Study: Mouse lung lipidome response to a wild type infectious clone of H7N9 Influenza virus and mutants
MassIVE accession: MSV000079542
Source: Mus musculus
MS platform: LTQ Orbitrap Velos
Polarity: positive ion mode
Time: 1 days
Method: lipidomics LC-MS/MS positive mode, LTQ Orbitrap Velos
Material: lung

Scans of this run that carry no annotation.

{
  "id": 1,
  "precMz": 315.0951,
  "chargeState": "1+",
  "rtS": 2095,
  "MZ": [117.054,123.150,167.096,175.160,177.177,179.194,185.104,193.208,213.203,223.208,227.176,239.056,241.224,255.166,257.163,270.213,271.253,273.125,274.098,288.207,297.277,298.365],
  "i": [0.155,0.125,0.152,0.141,0.155,0.197,0.164,0.128,0.150,0.148,0.176,0.198,0.324,0.642,0.307,0.470,0.583,0.449,0.264,0.128,1.000,0.494]
}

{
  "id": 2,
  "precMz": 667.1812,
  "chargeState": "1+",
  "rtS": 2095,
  "MZ": [143.068,149.849,192.049,223.050,224.056,237.174,280.119,286.059,339.853,397.455,434.158,435.160,454.128,462.763,510.191,511.189,622.320,623.316,658.076],
  "i": [0.071,0.054,0.052,0.128,0.085,0.049,0.078,0.056,0.052,0.056,0.202,0.145,0.133,0.062,0.234,0.384,0.088,1.000,0.058]
}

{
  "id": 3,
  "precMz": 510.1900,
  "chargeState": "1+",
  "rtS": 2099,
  "MZ": [237.042,238.026,239.054,461.129,461.739],
  "i": [0.134,0.060,0.127,1.000,0.040]
}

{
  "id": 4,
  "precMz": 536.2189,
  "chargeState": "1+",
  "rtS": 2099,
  "MZ": [147.066,149.045,167.055,221.084,223.063,225.042,239.093,281.051,299.062,326.965,341.018,344.976,359.029,415.036],
  "i": [0.043,0.625,0.104,0.135,0.111,0.050,0.058,0.816,1.000,0.071,0.111,0.255,0.150,0.488]
}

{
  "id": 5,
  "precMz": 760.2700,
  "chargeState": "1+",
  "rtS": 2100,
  "MZ": [184.007,184.920,281.009,283.104,341.017,355.172,371.192,429.180,430.363,431.203,473.381,503.235,504.207,505.161,575.611,619.628,682.856,699.668,741.746,742.711,743.702],
  "i": [1.000,0.099,0.171,0.106,0.048,0.147,0.112,0.087,0.069,0.074,0.047,0.092,0.129,0.169,0.463,0.078,0.040,0.051,0.072,0.179,0.062]
}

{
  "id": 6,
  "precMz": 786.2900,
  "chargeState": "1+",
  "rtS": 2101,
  "MZ": [184.029,208.001,447.157,505.381,579.592,600.553,601.583,603.247,644.943,645.621,687.465,688.680,698.588,699.591,725.621,726.650,727.982,741.578,743.552,767.761,768.566,769.593],
  "i": [0.427,0.054,0.044,0.045,0.049,0.065,1.000,0.049,0.058,0.114,0.103,0.084,0.048,0.043,0.072,0.059,0.068,0.048,0.045,0.136,0.226,0.051]
}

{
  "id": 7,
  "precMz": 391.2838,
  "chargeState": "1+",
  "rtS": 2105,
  "MZ": [113.049,148.934,166.947,261.153,279.093,373.265],
  "i": [0.323,0.868,0.189,0.179,1.000,0.068]
}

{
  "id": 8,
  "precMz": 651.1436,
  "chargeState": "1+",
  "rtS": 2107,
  "MZ": [197.156,221.057,225.130,267.221,293.290,341.363,367.191,466.428,489.035,539.344,559.569,563.213,575.513,577.432,588.772,591.598,595.276,605.749,606.693,632.629,633.536,634.554],
  "i": [0.219,0.388,0.198,0.240,0.264,0.836,0.198,0.245,0.505,0.329,0.219,0.198,0.211,0.257,0.342,0.298,0.508,0.271,0.541,0.330,1.000,0.252]
}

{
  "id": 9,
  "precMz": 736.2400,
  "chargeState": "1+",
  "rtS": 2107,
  "MZ": [183.988,184.991,356.998,358.117,359.072,373.057,374.143,375.065,376.049,431.199,432.138,433.056,434.137,435.035,447.097,448.137,449.173,450.058,451.030,551.605,673.167,718.562],
  "i": [1.000,0.135,0.178,0.105,0.113,0.260,0.207,0.212,0.127,0.176,0.223,0.441,0.170,0.116,0.270,0.225,0.555,0.226,0.236,0.222,0.758,0.130]
}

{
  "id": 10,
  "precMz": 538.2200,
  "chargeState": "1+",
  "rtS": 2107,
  "MZ": [104.107,149.045,151.041,167.055,184.073,221.084,223.061,281.051,282.050,283.049,299.062,300.061,301.058,328.961,343.015,344.971,345.976,346.974,361.027,397.370,417.033,419.848],
  "i": [0.246,1.000,0.307,0.209,0.092,0.096,0.099,0.532,0.298,0.601,0.696,0.326,0.854,0.115,0.134,0.118,0.135,0.345,0.102,0.105,0.222,0.113]
}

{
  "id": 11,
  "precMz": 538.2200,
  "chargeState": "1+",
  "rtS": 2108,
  "MZ": [281.006,282.018,282.948,397.288,461.169,493.330,505.066,519.617,520.519,521.169],
  "i": [0.101,0.051,0.134,0.090,0.077,0.117,0.348,0.040,0.485,1.000]
}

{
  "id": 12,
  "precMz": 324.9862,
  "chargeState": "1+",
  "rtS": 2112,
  "MZ": [125.139,137.111,151.084,163.112,179.055,184.964,210.956,212.085,251.018,261.265,263.204,265.235,267.184,279.214,280.308,283.180,288.170,289.246,295.308,306.290,307.275,308.205],
  "i": [0.048,0.060,0.047,0.047,0.057,0.051,0.060,0.060,0.074,0.064,0.057,0.123,0.134,0.263,0.072,0.050,0.048,0.163,0.057,0.307,1.000,0.071]
}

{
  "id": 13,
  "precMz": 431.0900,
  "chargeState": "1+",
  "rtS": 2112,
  "MZ": [98.984,149.045,150.044,151.042,167.055,208.953,225.043,326.986,341.018,342.018,343.016,359.028,360.029,361.026,431.087],
  "i": [0.522,0.363,0.056,0.122,0.073,0.121,0.051,0.088,0.139,0.092,0.723,0.158,0.175,1.000,0.083]
}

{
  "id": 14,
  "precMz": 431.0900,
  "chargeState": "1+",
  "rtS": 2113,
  "MZ": [318.944,320.889,340.983,341.986,342.979],
  "i": [0.053,0.134,0.148,0.149,1.000]
}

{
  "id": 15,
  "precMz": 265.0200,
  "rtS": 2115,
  "MZ": [123.098,149.085,151.162,179.222,193.066,205.019,207.193,209.137,219.209,221.273,223.073,223.973,229.140,237.212,246.267,247.142],
  "i": [0.084,0.069,0.066,0.059,0.042,0.050,0.115,0.112,0.046,0.040,0.064,0.051,0.098,0.046,0.049,1.000]
}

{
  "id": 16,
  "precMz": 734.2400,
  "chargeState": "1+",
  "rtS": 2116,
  "MZ": [184.025,222.965,225.047,299.098,356.073,357.146,357.964,359.083,372.059,373.118,374.170,375.123,430.287,431.137,432.079,433.071,446.225,447.082,448.078,449.095,670.706,671.321],
  "i": [1.000,0.176,0.166,0.221,0.235,0.327,0.253,0.176,0.269,0.590,0.207,0.208,0.207,0.622,0.343,0.612,0.181,0.647,0.570,0.708,0.485,0.720]
}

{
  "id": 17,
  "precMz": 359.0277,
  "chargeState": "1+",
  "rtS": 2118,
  "MZ": [94.889,117.915,130.844,147.047,222.008,270.992,275.004,287.006,288.007,289.004,290.102,351.029],
  "i": [0.079,0.101,0.086,0.093,0.121,0.111,0.103,0.462,0.270,1.000,0.099,0.110]
}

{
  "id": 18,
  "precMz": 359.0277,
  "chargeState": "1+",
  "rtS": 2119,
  "MZ": [95.132,165.112,241.225,250.288,253.284,268.963,269.990,271.080,272.065,295.141,296.181,299.032,301.297,302.006,313.290,314.248,323.351,328.931,340.259,341.249,342.285,350.304],
  "i": [0.136,0.106,0.084,0.081,0.076,0.140,0.091,0.277,0.079,0.139,0.110,0.111,0.125,0.067,0.341,1.000,0.092,0.069,0.151,0.691,0.260,0.083]
}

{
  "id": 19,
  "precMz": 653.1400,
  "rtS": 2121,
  "MZ": [171.064,309.220,326.825,341.318,367.262,415.140,447.172,468.481,523.438,541.281,559.373,576.940,589.527,590.710,593.393,595.482,597.151,604.997,608.858,635.355,636.297,637.185],
  "i": [0.184,0.108,0.132,0.224,0.156,0.147,0.604,0.402,0.183,0.153,0.138,0.154,0.224,0.252,0.173,0.260,0.380,0.111,0.147,1.000,0.290,0.178]
}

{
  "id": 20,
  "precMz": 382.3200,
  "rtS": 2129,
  "MZ": [103.059,175.052,337.256,364.374,365.251],
  "i": [1.000,0.452,0.197,0.237,0.078]
}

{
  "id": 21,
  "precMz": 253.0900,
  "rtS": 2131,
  "MZ": [133.138,151.110,165.146,168.971,175.029,179.160,193.088,195.059,197.136,210.142,211.012,217.258,221.135,225.219,235.174],
  "i": [0.046,0.043,0.055,0.082,0.054,0.087,0.139,0.536,0.078,0.041,0.735,0.201,0.049,0.061,1.000]
}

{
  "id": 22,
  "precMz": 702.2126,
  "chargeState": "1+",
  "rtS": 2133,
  "MZ": [206.946,223.090,281.132,297.142,355.078,364.320,371.124,429.159,445.040,463.139,517.234,651.204,667.150,683.756,684.625],
  "i": [0.117,0.211,0.125,0.113,0.206,0.072,0.429,0.583,0.959,0.071,0.041,0.124,1.000,0.047,0.095]
}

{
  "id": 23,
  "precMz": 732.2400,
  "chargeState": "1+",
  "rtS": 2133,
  "MZ": [183.976,223.075,225.011,281.100,297.084,297.989,299.000,355.090,356.045,357.057,370.960,372.017,373.056,429.008,430.124,431.110,445.109,446.123,447.071,519.194,653.280,669.055],
  "i": [0.698,0.150,0.116,0.086,0.140,0.092,0.161,0.266,0.269,0.373,0.242,0.292,0.586,0.477,0.401,0.742,0.490,0.321,1.000,0.096,0.094,0.786]
}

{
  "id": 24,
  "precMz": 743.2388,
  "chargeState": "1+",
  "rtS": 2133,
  "MZ": [184.036,260.171,305.216,431.229,433.236,459.418,520.190,524.342,525.326,548.653,549.565,558.547,600.516,602.532,645.536,667.385,682.773,683.463,684.648,707.557,725.462,734.557],
  "i": [0.170,0.246,0.167,0.187,0.290,0.259,0.188,0.287,0.210,0.180,0.250,0.159,0.156,0.159,0.284,0.169,0.184,0.567,0.414,0.315,1.000,0.337]
}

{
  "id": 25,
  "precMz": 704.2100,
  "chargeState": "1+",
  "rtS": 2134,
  "MZ": [184.058,223.135,297.127,317.102,357.053,371.161,372.283,373.091,429.118,430.058,431.106,445.148,446.141,447.172,519.443,617.523,619.385,652.248,666.892,669.248,672.523,686.569],
  "i": [0.431,0.134,0.132,0.104,0.239,0.346,0.129,0.095,0.285,0.194,0.598,0.481,0.172,0.834,0.296,0.123,0.140,0.124,0.102,1.000,0.105,0.112]
}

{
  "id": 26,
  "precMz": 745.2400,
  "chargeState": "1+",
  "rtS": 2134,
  "MZ": [184.074,367.164,434.085,496.286,511.313,557.407,573.395,603.729,604.619,621.673,646.892,660.368,669.611,684.898,685.604,686.605,687.642,701.491,709.528,726.818,727.678,728.386],
  "i": [0.551,0.259,0.265,0.289,0.189,0.313,0.282,0.256,0.365,0.497,0.339,0.252,0.271,0.302,1.000,0.768,0.213,0.189,0.223,0.252,0.849,0.206]
}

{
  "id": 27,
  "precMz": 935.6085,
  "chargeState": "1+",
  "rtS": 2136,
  "MZ": [279.102,522.328,591.707,594.426,617.579,645.426,675.552,703.634,756.633,786.624,795.576,805.558,815.488,816.386,848.666,850.691,873.538,875.806,877.877,878.524,890.709,918.065],
  "i": [0.166,0.174,0.234,0.351,0.170,0.167,0.188,0.166,0.264,0.169,0.156,0.270,0.156,0.802,0.505,0.850,1.000,0.275,0.386,0.262,0.266,1.000]
}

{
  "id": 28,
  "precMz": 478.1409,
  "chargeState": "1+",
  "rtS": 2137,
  "MZ": [127.089,141.121,351.399,371.218,391.101,415.315,418.045,419.339,420.463,429.105,433.330,434.225,459.338,461.322,461.999],
  "i": [0.054,0.066,0.045,0.042,0.041,0.117,0.095,0.066,0.073,0.122,1.000,0.042,0.069,0.704,0.047]
}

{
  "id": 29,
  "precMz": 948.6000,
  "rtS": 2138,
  "MZ": [642.452,654.536,684.602,706.440,745.644,790.633,808.542,832.667,837.635,842.572,844.872,846.651,861.545,862.343,863.724,872.793,890.885,903.628,917.763,926.515,930.786,931.677],
  "i": [0.438,0.284,0.611,0.382,0.282,0.323,0.395,0.390,0.366,0.375,0.326,0.374,0.776,1.000,0.639,0.363,0.668,0.361,0.296,0.305,0.769,0.518]
}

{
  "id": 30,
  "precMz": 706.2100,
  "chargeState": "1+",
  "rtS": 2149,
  "MZ": [184.006,184.774,521.480,565.464,646.400,661.415,688.662,689.583],
  "i": [1.000,0.049,0.056,0.067,0.064,0.100,0.087,0.045]
}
